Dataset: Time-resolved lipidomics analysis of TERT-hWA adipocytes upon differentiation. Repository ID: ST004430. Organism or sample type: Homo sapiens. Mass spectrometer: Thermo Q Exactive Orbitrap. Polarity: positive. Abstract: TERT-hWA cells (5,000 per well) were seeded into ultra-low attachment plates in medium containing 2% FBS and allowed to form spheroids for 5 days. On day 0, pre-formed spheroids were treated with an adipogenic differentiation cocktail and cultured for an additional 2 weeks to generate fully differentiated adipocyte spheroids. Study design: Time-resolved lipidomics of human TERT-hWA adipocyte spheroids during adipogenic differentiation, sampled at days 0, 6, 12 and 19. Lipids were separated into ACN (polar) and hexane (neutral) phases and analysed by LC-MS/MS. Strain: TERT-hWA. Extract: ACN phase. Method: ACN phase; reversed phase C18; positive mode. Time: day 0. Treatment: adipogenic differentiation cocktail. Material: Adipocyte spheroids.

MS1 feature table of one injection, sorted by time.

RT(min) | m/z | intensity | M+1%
32.20 | 322.2955 | 4.9e4 | -
32.20 | 387.1358 | 4.9e4 | -
32.24 | 272.1495 | 1.6e5 | -
32.24 | 255.1212 | 8.5e4 | -
32.24 | 709.8256 | 7.2e4 | -
32.24 | 964.7862 | 5.4e4 | -
32.28 | 480.8412 | 1.5e5 | -
32.28 | 383.1687 | 9.2e4 | -
32.28 | 252.0506 | 6.2e4 | -
32.28 | 367.2101 | 6.1e4 | -
32.28 | 536.8032 | 5.6e4 | -
32.28 | 538.8005 | 5.4e4 | -
32.28 | 257.2114 | 5.1e4 | -
32.33 | 267.1580 | 1.4e5 | -
32.33 | 394.3013 | 1.1e5 | -
32.33 | 334.2951 | 5.1e4 | -
32.37 | 309.1677 | 9.8e4 | -
32.42 | 399.2496 | 7.5e4 | -
32.42 | 301.9882 | 5.4e4 | -
32.42 | 305.1719 | 5.1e4 | -
32.46 | 391.1076 | 1.3e5 | -
32.46 | 573.8507 | 1.1e5 | -
32.46 | 357.9193 | 6.2e4 | -
32.50 | 262.0506 | 1.5e5 | -
32.50 | 641.8383 | 9.8e4 | -
32.50 | 439.8722 | 5.8e4 | -
32.55 | 261.1101 | 1.6e5 | -
32.55 | 315.1786 | 9.3e4 | -
32.55 | 335.1748 | 9.2e4 | -
32.55 | 283.9730 | 5.9e4 | -
32.59 | 762.8209 | 1.5e5 | -
32.59 | 284.3314 | 1.5e5 | -
32.59 | 277.9104 | 1.4e5 | -
32.59 | 399.3085 | 1.3e5 | -
32.59 | 748.8538 | 1.3e5 | -
32.59 | 694.8331 | 1.3e5 | -
32.59 | 457.2776 | 1.2e5 | -
32.59 | 787.8415 | 1.2e5 | -
32.59 | 355.2817 | 1.2e5 | -
32.59 | 313.2356 | 1.2e5 | -
32.59 | 855.8262 | 1.1e5 | -
32.59 | 816.8417 | 1.1e5 | -
32.59 | 898.7963 | 1.0e5 | -
32.59 | 345.8977 | 1.0e5 | -
32.59 | 923.8156 | 1.0e5 | -
32.59 | 884.8294 | 9.5e4 | -
32.59 | 830.8094 | 9.0e4 | -
32.59 | 481.8731 | 8.1e4 | -
32.59 | 301.1634 | 6.5e4 | -
32.59 | 287.1469 | 5.4e4 | -
32.64 | 1077.2991 | 1.6e5 | -
32.64 | 1009.3093 | 1.4e5 | -
32.64 | 676.8574 | 1.4e5 | -
32.64 | 413.8852 | 1.4e5 | -
32.64 | 1043.3045 | 1.4e5 | 185
32.64 | 257.1365 | 1.2e5 | -
32.64 | 1179.2801 | 1.2e5 | 91
32.64 | 259.1523 | 1.2e5 | -
32.64 | 261.1311 | 1.2e5 | -
32.64 | 270.9780 | 1.2e5 | -
32.64 | 847.3311 | 1.0e5 | -
32.64 | 331.2103 | 1.0e5 | -
32.64 | 271.1897 | 9.1e4 | -
32.64 | 1111.2915 | 8.5e4 | 190
32.64 | 556.9439 | 7.2e4 | -
32.68 | 841.8164 | 1.6e5 | -
32.68 | 807.8225 | 1.5e5 | -
32.68 | 912.7817 | 1.4e5 | -
32.68 | 948.8078 | 1.4e5 | 98
32.68 | 710.8513 | 1.3e5 | -
32.68 | 276.1920 | 1.3e5 | -
32.68 | 773.8289 | 1.3e5 | -
32.68 | 739.8357 | 1.3e5 | 52
32.68 | 705.8428 | 1.2e5 | -
32.68 | 977.7901 | 1.2e5 | -
32.68 | 943.7978 | 1.1e5 | -
32.68 | 637.8552 | 1.1e5 | -
32.68 | 990.7884 | 1.0e5 | -
32.68 | 1058.7756 | 1.0e5 | -
32.68 | 1011.7859 | 9.7e4 | -
32.68 | 468.8912 | 8.7e4 | -
32.68 | 1048.7571 | 8.7e4 | -
32.68 | 1045.7783 | 6.8e4 | -
32.68 | 808.3249 | 5.9e4 | -
32.68 | 399.1783 | 5.5e4 | -
32.68 | 1113.7664 | 5.4e4 | -
32.68 | 1147.7593 | 5.4e4 | -
32.73 | 252.1445 | 8.0e4 | -
32.73 | 287.0894 | 3.8e4 | -
32.73 | 1184.7321 | 3.3e4 | -
32.82 | 782.8091 | 3.5e4 | -
32.82 | 252.1600 | 3.3e4 | -
32.86 | 306.8952 | 9.0e4 | -
32.86 | 442.8705 | 8.9e4 | -
32.86 | 510.8581 | 6.8e4 | -
32.86 | 578.8456 | 6.3e4 | -
32.86 | 646.8327 | 5.1e4 | -
32.86 | 714.8204 | 4.1e4 | -
32.86 | 308.8906 | 3.9e4 | -
32.86 | 444.8657 | 3.5e4 | -
32.86 | 850.7967 | 2.9e4 | -
32.86 | 376.8781 | 2.5e4 | -
32.86 | 512.8533 | 2.5e4 | -
32.86 | 613.8846 | 1.6e4 | -
32.91 | 374.8827 | 7.2e4 | -
32.91 | 698.7931 | 2.4e4 | -
32.91 | 303.8976 | 2.0e4 | -
32.91 | 822.7995 | 1.8e4 | -
32.91 | 409.9214 | 1.8e4 | -
32.91 | 545.8971 | 1.7e4 | -
32.91 | 505.8624 | 1.6e4 | -
32.91 | 507.8609 | 1.5e4 | -
32.91 | 273.9459 | 1.4e4 | -
32.91 | 832.8233 | 1.3e4 | -
32.95 | 782.7646 | 2.7e4 | -
32.95 | 686.8264 | 2.6e4 | -
32.95 | 266.1015 | 2.6e4 | -
32.95 | 754.8134 | 2.6e4 | -
32.95 | 584.8026 | 2.2e4 | -
32.95 | 576.8458 | 1.9e4 | -
32.95 | 439.8733 | 1.9e4 | -
32.95 | 766.7806 | 1.8e4 | -
32.95 | 834.7654 | 1.8e4 | -
32.95 | 918.7404 | 1.8e4 | -
32.95 | 644.8334 | 1.7e4 | -
32.95 | 652.7893 | 1.7e4 | -
32.95 | 764.8346 | 1.7e4 | -
32.95 | 274.9425 | 1.6e4 | -
32.95 | 371.8855 | 1.6e4 | -
32.95 | 712.8213 | 1.5e4 | -
32.95 | 496.8278 | 1.4e4 | -
32.95 | 370.8781 | 1.3e4 | -
32.95 | 410.9167 | 1.3e4 | -
32.95 | 355.0122 | 1.2e4 | -
32.95 | 476.3080 | 1.0e4 | -
33.00 | 646.7917 | 4.6e4 | -
33.00 | 494.8308 | 4.1e4 | -
33.00 | 714.7786 | 3.7e4 | -
33.00 | 550.8519 | 3.7e4 | -
33.00 | 562.8186 | 3.2e4 | -
33.00 | 380.8394 | 3.2e4 | -
33.00 | 448.8272 | 2.9e4 | -
33.00 | 630.8065 | 2.6e4 | -
33.00 | 516.8148 | 2.5e4 | -
33.00 | 850.7518 | 2.4e4 | -
33.00 | 696.8474 | 2.2e4 | -
33.00 | 437.8750 | 1.5e4 | -
33.00 | 838.7795 | 1.4e4 | -
33.00 | 302.8917 | 1.3e4 | -
33.00 | 314.8472 | 1.0e4 | -
33.05 | 510.8161 | 8.3e4 | -
33.05 | 578.8039 | 5.5e4 | -
33.05 | 414.8777 | 4.8e4 | -
33.05 | 482.8652 | 4.0e4 | -
33.05 | 618.8392 | 2.9e4 | -
33.05 | 628.8603 | 2.9e4 | -
33.05 | 652.7484 | 1.9e4 | -
33.05 | 568.7756 | 1.9e4 | -
33.05 | 770.7928 | 1.8e4 | -
33.05 | 369.8873 | 1.4e4 | -
33.05 | 450.8229 | 1.3e4 | -
33.05 | 466.8794 | 1.3e4 | -
33.05 | 760.7694 | 1.2e4 | -
33.05 | 594.7771 | 1.2e4 | -
33.05 | 342.9296 | 1.1e4 | -
33.05 | 513.8176 | 9.5e3 | -
33.09 | 346.8895 | 5.7e4 | -
33.09 | 312.8519 | 2.3e4 | -
33.09 | 692.7820 | 1.5e4 | -
33.09 | 458.8019 | 1.5e4 | -
33.09 | 398.8915 | 1.3e4 | -
33.09 | 285.8911 | 1.2e4 | -
33.09 | 704.7513 | 1.1e4 | -
33.09 | 434.7960 | 1.1e4 | -
33.09 | 312.1661 | 1.0e4 | -
33.14 | 420.8341 | 3.1e4 | -
33.14 | 584.7609 | 2.4e4 | -
33.14 | 650.7907 | 1.3e4 | -
33.14 | 636.7637 | 1.2e4 | -
33.14 | 776.7490 | 1.0e4 | -
33.14 | 282.1919 | 1.0e4 | -
33.18 | 278.9016 | 6.8e4 | -
33.18 | 488.8213 | 2.0e4 | -
33.18 | 390.8141 | 1.7e4 | -
33.18 | 376.8353 | 1.3e4 | -
33.18 | 538.8788 | 1.2e4 | -
33.18 | 404.8485 | 1.2e4 | -
33.18 | 658.7059 | 1.1e4 | -
33.18 | 348.8868 | 1.0e4 | -
33.18 | 309.8545 | 9.8e3 | -
33.18 | 262.9161 | 9.3e3 | -
33.18 | 442.7781 | 9.1e3 | -
33.23 | 352.8457 | 4.1e4 | -
33.23 | 544.8348 | 1.4e4 | -
33.23 | 454.7837 | 1.3e4 | -
33.23 | 280.8988 | 1.2e4 | -
33.23 | 574.7321 | 9.5e3 | -
33.23 | 656.7478 | 8.9e3 | -
33.27 | 402.9033 | 1.9e4 | -
33.27 | 470.8916 | 1.4e4 | -
33.27 | 714.7180 | 1.0e4 | -
33.27 | 404.8080 | 1.0e4 | -
33.27 | 526.7675 | 1.0e4 | -
33.32 | 330.8635 | 3.3e4 | -
33.32 | 270.9717 | 2.8e4 | -
33.32 | 472.7951 | 1.4e4 | -
33.32 | 398.8129 | 1.3e4 | -
33.32 | 482.8043 | 9.8e3 | -
33.36 | 258.9301 | 1.3e4 | -
33.36 | 428.7975 | 1.0e4 | -
33.36 | 388.3430 | 8.7e3 | -
33.36 | 618.7773 | 8.3e3 | -
33.41 | 377.8412 | 1.0e4 | -
33.41 | 420.9011 | 8.4e3 | -
33.41 | 652.6887 | 8.2e3 | -
33.45 | 386.7960 | 1.6e4 | -
33.45 | 334.9156 | 1.4e4 | -
33.45 | 646.7300 | 1.2e4 | -
33.45 | 688.6826 | 9.4e3 | -
33.45 | 504.7470 | 8.9e3 | -
33.50 | 251.9406 | 1.1e4 | -
33.50 | 341.9784 | 8.4e3 | -
33.54 | 328.1512 | 8.7e3 | -
33.54 | 298.1869 | 8.4e3 | -
33.54 | 296.8648 | 8.0e3 | -
33.54 | 310.2018 | 7.9e3 | -
33.59 | 439.8299 | 1.5e4 | -
33.59 | 476.8488 | 1.4e4 | -
33.59 | 360.9063 | 1.1e4 | -
33.63 | 638.7024 | 1.3e4 | -
33.63 | 660.6842 | 1.2e4 | -
33.63 | 315.9087 | 9.9e3 | -
33.63 | 624.7331 | 9.8e3 | -
33.63 | 702.7447 | 9.5e3 | -
33.63 | 389.9466 | 8.7e3 | -
33.63 | 594.7162 | 7.2e3 | -
33.68 | 634.7573 | 1.3e4 | -
33.68 | 526.7285 | 1.1e4 | -
33.68 | 351.8548 | 1.0e4 | -
33.68 | 338.2182 | 9.4e3 | -
33.73 | 622.7385 | 1.5e4 | -
33.73 | 283.8673 | 1.0e4 | -
33.77 | 540.7343 | 2.7e4 | -
33.77 | 376.8212 | 1.2e4 | -
33.77 | 556.7078 | 1.2e4 | -
33.77 | 329.8888 | 1.1e4 | -
33.77 | 386.2544 | 9.4e3 | -
33.77 | 508.7400 | 8.8e3 | -
33.77 | 362.2544 | 8.7e3 | -
33.77 | 418.2452 | 8.5e3 | -
33.77 | 316.9291 | 8.3e3 | -
33.77 | 372.2751 | 8.2e3 | -
33.82 | 292.9428 | 1.4e4 | -
33.82 | 260.0019 | 8.9e3 | -
33.86 | 566.7707 | 1.5e4 | -
33.86 | 356.8493 | 1.1e4 | -
33.95 | 379.9375 | 1.5e4 | -
33.95 | 416.9074 | 1.3e4 | -
33.95 | 498.7832 | 1.3e4 | -
33.95 | 726.6313 | 1.1e4 | -
33.95 | 704.6492 | 1.1e4 | -
33.95 | 280.1754 | 1.0e4 | -
33.95 | 324.2028 | 9.2e3 | -
34.00 | 285.8911 | 7.9e3 | -
34.05 | 414.7759 | 1.2e4 | -
34.05 | 514.7554 | 1.1e4 | -
34.05 | 578.6901 | 9.9e3 | -
34.05 | 369.3117 | 9.8e3 | -
34.05 | 376.2702 | 9.2e3 | -
34.05 | 271.1700 | 9.0e3 | -
34.05 | 686.7611 | 8.2e3 | -
34.05 | 491.8128 | 8.2e3 | -
34.09 | 347.9655 | 1.1e4 | -
34.09 | 341.8619 | 1.1e4 | -
34.09 | 636.7041 | 1.0e4 | -
34.09 | 296.8746 | 9.9e3 | -
34.09 | 344.1862 | 8.8e3 | -
34.09 | 330.3007 | 8.3e3 | -
34.14 | 270.2069 | 1.2e4 | -
34.18 | 446.7658 | 1.1e4 | -
34.18 | 618.7733 | 1.0e4 | -
34.18 | 570.7702 | 9.7e3 | -
34.18 | 380.2652 | 8.5e3 | -
34.18 | 262.2019 | 7.8e3 | -
34.23 | 302.2695 | 9.3e3 | -
34.32 | 342.9633 | 1.1e4 | -
34.32 | 453.8008 | 1.1e4 | -
34.36 | 256.0873 | 1.0e4 | -
34.41 | 370.8188 | 1.1e4 | -
34.41 | 692.7773 | 1.1e4 | -
34.41 | 283.1533 | 9.1e3 | -
34.41 | 409.8490 | 8.9e3 | -
34.41 | 574.7312 | 8.3e3 | -
34.41 | 334.2592 | 7.7e3 | -
34.45 | 352.2488 | 1.1e4 | -
34.45 | 310.2746 | 1.1e4 | -
34.45 | 698.7332 | 1.1e4 | -
34.45 | 282.2076 | 9.0e3 | -
34.50 | 408.8506 | 1.1e4 | -
34.54 | 313.2364 | 1.0e4 | -
34.54 | 271.1539 | 9.9e3 | -
34.59 | 330.1707 | 1.1e4 | -
34.64 | 366.2495 | 1.0e4 | -
